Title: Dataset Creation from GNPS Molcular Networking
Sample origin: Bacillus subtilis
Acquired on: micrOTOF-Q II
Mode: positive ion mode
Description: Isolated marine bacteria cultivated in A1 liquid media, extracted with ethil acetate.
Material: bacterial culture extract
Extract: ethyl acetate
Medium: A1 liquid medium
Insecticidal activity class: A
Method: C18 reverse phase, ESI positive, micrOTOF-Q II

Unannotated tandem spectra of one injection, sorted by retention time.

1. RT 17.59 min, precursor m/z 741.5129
mz[361.2430]=999|mz[581.3935]=980|mz[741.5030]=606|mz[582.3986]=343|mz[381.2721]=245|mz[102.0910]=165|mz[282.2458]=135|mz[443.2418]=133|mz[401.2420]=125|mz[362.2486]=106

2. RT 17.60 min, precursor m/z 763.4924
mz[763.4892]=999|mz[365.2121]=189|mz[565.3386]=49|mz[421.2524]=48|mz[566.3433]=37|mz[521.3590]=32|mz[323.2629]=30|mz[308.1468]=30|mz[321.2456]=29|mz[366.2215]=28

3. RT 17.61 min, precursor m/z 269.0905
mz[154.0676]=999|mz[255.0741]=874|mz[155.0642]=593|mz[128.0503]=557|mz[181.0769]=337|mz[227.0790]=258|mz[127.0522]=190|mz[129.0618]=178|mz[256.0799]=154|mz[153.0647]=130

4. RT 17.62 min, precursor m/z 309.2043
mz[132.0790]=999|mz[295.0732]=853|mz[281.0986]=832|mz[268.1170]=624|mz[193.0794]=562|mz[116.0461]=552|mz[243.0464]=541|mz[292.2383]=510|mz[135.0872]=500|mz[278.1239]=489

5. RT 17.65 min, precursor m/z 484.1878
mz[396.1354]=999|mz[484.1881]=768|mz[321.1031]=530|mz[338.1286]=465|mz[295.1204]=401|mz[353.1329]=396|mz[293.1054]=311|mz[397.1381]=257|mz[364.1127]=188|mz[322.1023]=164

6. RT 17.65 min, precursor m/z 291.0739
mz[291.0728]=999|mz[289.1764]=183|mz[274.0922]=119|mz[119.0832]=115|mz[105.0646]=106|mz[245.1031]=104|mz[279.0797]=95|mz[116.0545]=90|mz[275.9888]=73|mz[272.1726]=66

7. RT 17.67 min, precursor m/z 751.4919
mz[484.1857]=999|mz[269.0924]=943|mz[751.4949]=573|mz[396.1317]=382|mz[485.1873]=320|mz[364.1090]=167|mz[270.0991]=160|mz[353.1286]=147|mz[338.1259]=144|mz[255.0777]=102

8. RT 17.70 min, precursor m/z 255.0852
mz[91.0505]=999|mz[115.0718]=344|mz[134.0631]=344|mz[105.0635]=331|mz[143.0716]=318|mz[221.9677]=255|mz[112.0160]=248|mz[184.1010]=248|mz[136.0171]=223|mz[107.0142]=140

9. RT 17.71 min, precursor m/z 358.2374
mz[314.1251]=999|mz[107.0834]=968|mz[286.2024]=632|mz[342.1153]=632|mz[109.1057]=593|mz[151.1087]=555|mz[103.0516]=539|mz[306.2466]=523|mz[121.0605]=492|mz[356.2047]=437

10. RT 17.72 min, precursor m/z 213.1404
mz[122.0790]=999|mz[121.0762]=655|mz[115.0525]=351|mz[94.0602]=216|mz[107.0566]=133|mz[96.0659]=130|mz[123.0891]=93|mz[104.0459]=92|mz[114.0304]=57|mz[116.0587]=56

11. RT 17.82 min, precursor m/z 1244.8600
mz[633.4236]=999|mz[634.4269]=482|mz[635.4294]=106|mz[612.4455]=67|mz[613.4482]=67|mz[1244.8683]=49|mz[611.4412]=44|mz[558.4099]=25|mz[614.4476]=20|mz[576.4263]=20

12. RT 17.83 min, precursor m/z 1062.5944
mz[611.4414]=999|mz[557.4098]=475|mz[612.4459]=420|mz[558.4109]=221|mz[613.4453]=88|mz[337.2532]=81|mz[575.4207]=80|mz[559.4124]=50|mz[576.4267]=49|mz[593.4271]=37

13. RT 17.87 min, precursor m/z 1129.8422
mz[611.4441]=999|mz[557.4102]=429|mz[612.4460]=384|mz[633.4272]=303|mz[520.1789]=296|mz[575.4213]=223|mz[634.4241]=196|mz[452.1578]=191|mz[519.4170]=146|mz[558.4105]=134

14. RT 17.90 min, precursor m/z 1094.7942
mz[611.4395]=999|mz[612.4437]=391|mz[557.4091]=319|mz[633.4247]=226|mz[575.4213]=162|mz[558.4101]=136|mz[593.4357]=108|mz[613.4390]=82|mz[576.4227]=81|mz[634.4255]=77

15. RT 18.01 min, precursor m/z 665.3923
mz[665.3937]=999|mz[361.0991]=45|mz[363.2508]=28|mz[646.3853]=25|mz[381.2766]=24|mz[362.0829]=24|mz[663.4327]=23|mz[348.1042]=22|mz[341.1257]=21|mz[310.1495]=21

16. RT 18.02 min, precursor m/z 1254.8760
mz[627.4397]=999|mz[628.4341]=541|mz[573.4048]=464|mz[611.4408]=268|mz[591.4164]=254|mz[609.4262]=236|mz[649.4167]=236|mz[574.4041]=178|mz[633.4285]=160|mz[592.4178]=155

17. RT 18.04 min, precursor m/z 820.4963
mz[820.4984]=999|mz[334.1828]=735|mz[308.0787]=583|mz[658.4446]=551|mz[452.1636]=527|mz[335.1743]=496|mz[319.1822]=464|mz[105.0614]=456|mz[126.0957]=456|mz[537.2335]=400

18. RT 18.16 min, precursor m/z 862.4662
mz[324.1108]=999|mz[360.1921]=706|mz[847.4930]=697|mz[455.1782]=623|mz[411.1420]=568|mz[413.2062]=504|mz[149.0606]=467|mz[504.1518]=458|mz[661.2266]=449|mz[270.1100]=440

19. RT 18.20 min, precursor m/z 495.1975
mz[427.3192]=999|mz[324.1115]=895|mz[495.2008]=805|mz[409.3090]=757|mz[445.3315]=500|mz[456.3569]=258|mz[130.0473]=244|mz[457.3667]=209|mz[110.0526]=158|mz[296.1288]=152

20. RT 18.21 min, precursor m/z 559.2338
mz[269.1098]=999|mz[312.1125]=991|mz[337.1222]=352|mz[557.3713]=294|mz[521.3687]=282|mz[313.1107]=259|mz[95.0458]=183|mz[295.1158]=166|mz[311.1021]=163|mz[272.2861]=160

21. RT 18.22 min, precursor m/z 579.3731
mz[579.3738]=999|mz[446.1181]=121|mz[577.3240]=97|mz[559.4172]=85|mz[147.1227]=82|mz[443.1797]=82|mz[399.1620]=76|mz[179.1107]=75|mz[335.1090]=73|mz[397.3530]=73

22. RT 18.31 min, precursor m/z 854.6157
mz[465.3394]=999|mz[413.2611]=758|mz[464.3395]=686|mz[429.3184]=325|mz[428.3082]=310|mz[446.3271]=207|mz[466.3457]=192|mz[414.2679]=161|mz[339.2706]=149|mz[340.2760]=122

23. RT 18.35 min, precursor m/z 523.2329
mz[348.1143]=999|mz[355.2635]=736|mz[349.1199]=383|mz[363.1363]=293|mz[351.1593]=291|mz[356.2745]=258|mz[105.0708]=256|mz[107.0833]=221|mz[436.1581]=200|mz[404.1487]=196

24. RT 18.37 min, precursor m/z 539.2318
mz[412.2871]=999|mz[312.1122]=895|mz[355.2617]=869|mz[486.3445]=688|mz[537.2109]=523|mz[269.1053]=493|mz[95.0402]=484|mz[537.3401]=471|mz[105.0696]=445|mz[536.3753]=441

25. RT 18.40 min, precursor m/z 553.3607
mz[553.3558]=999|mz[427.2550]=211|mz[551.2715]=50|mz[539.3685]=36|mz[428.2767]=33|mz[330.0841]=32|mz[353.2115]=31|mz[497.3452]=31|mz[371.2853]=28|mz[308.1313]=25

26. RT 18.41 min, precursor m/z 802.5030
mz[628.4351]=999|mz[627.4215]=660|mz[626.4239]=443|mz[802.4991]=443|mz[312.1323]=361|mz[313.1351]=238|mz[591.4011]=227|mz[266.1202]=187|mz[574.4020]=187|mz[291.2187]=184

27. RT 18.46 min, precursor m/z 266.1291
mz[131.0821]=999|mz[110.0584]=656|mz[140.0450]=437|mz[95.0100]=395|mz[105.0319]=385|mz[250.0727]=291|mz[173.1746]=166|mz[119.0738]=135|mz[129.0798]=104

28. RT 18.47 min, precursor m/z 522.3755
mz[486.3209]=999|mz[468.3468]=352|mz[288.0843]=185|mz[520.1806]=172|mz[487.3139]=168|mz[270.0745]=154|mz[469.3553]=134|mz[452.2955]=109|mz[269.0962]=108|mz[339.2775]=104

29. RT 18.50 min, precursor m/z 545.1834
mz[545.1844]=999|mz[348.1140]=342|mz[269.1008]=181|mz[349.1119]=162|mz[338.1366]=95|mz[336.1470]=85|mz[130.0390]=73|mz[351.1409]=70|mz[379.1310]=53|mz[362.1288]=51

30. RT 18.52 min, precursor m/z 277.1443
mz[147.1145]=999|mz[105.0850]=884|mz[121.0180]=753|mz[258.1628]=671|mz[261.0942]=606|mz[249.0912]=540|mz[275.0737]=491|mz[122.0271]=458|mz[99.9498]=131
